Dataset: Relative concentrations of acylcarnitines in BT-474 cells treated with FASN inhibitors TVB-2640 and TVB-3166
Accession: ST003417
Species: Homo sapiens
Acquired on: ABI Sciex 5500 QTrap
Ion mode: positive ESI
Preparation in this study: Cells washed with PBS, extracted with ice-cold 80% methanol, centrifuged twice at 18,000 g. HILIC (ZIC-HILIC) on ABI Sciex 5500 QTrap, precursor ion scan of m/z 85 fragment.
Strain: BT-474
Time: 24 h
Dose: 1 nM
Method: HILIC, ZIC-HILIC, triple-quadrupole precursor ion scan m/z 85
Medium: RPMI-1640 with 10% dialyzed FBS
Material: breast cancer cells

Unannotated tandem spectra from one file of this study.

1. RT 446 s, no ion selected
185.43 50, 186.10 75, 186.80 50, 194.50 75, 195.00 50, 196.00 50, 196.50 75, 289.20 75, 300.00 100, 309.25 75

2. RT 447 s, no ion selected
198.00 71, 230.10 43, 231.30 86, 233.90 43, 243.30 100, 261.10 43, 299.40 43, 300.00 43, 344.50 43, 400.20 43

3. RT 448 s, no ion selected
196.20 23, 203.80 23, 213.56 23, 214.40 23, 229.20 23, 242.80 23, 243.00 100, 278.10 54, 297.60 31, 308.20 38

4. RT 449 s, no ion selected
210.20 43, 220.90 57, 242.00 71, 243.13 57, 243.30 100, 243.90 57, 260.93 71, 277.90 71, 278.14 71, 311.30 57

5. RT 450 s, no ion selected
192.40 60, 208.20 60, 210.00 60, 243.30 100, 260.70 60, 260.94 80, 261.15 80, 278.02 100, 278.50 80, 297.30 80

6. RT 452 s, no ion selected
198.10 33, 202.56 33, 213.30 33, 243.25 78, 260.70 44, 261.13 100, 277.94 89, 289.50 44, 302.80 67, 360.30 44

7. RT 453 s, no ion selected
193.80 27, 204.09 27, 211.30 27, 214.00 27, 242.95 36, 248.00 45, 260.70 100, 261.09 45, 287.30 36, 419.50 36

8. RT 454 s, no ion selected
204.10 43, 210.10 43, 212.30 43, 212.90 43, 214.90 71, 238.10 57, 261.05 86, 268.23 100, 385.00 57, 405.40 57

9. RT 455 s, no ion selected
204.00 25, 219.10 25, 242.84 25, 243.10 33, 243.30 100, 260.90 58, 261.30 25, 303.00 42, 341.90 50, 391.20 33

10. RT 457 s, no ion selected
192.10 100, 204.00 43, 204.20 57, 214.30 57, 242.60 86, 243.07 86, 279.06 57, 281.10 43, 321.30 71, 406.30 57

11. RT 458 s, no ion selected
194.10 50, 198.20 50, 204.00 100, 205.20 67, 211.18 67, 243.30 67, 244.50 50, 276.50 83, 322.80 67, 389.20 67

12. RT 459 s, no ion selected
200.60 60, 212.90 80, 234.00 60, 241.20 60, 280.50 60, 290.00 60, 334.90 100, 405.90 80, 406.40 80, 419.20 100
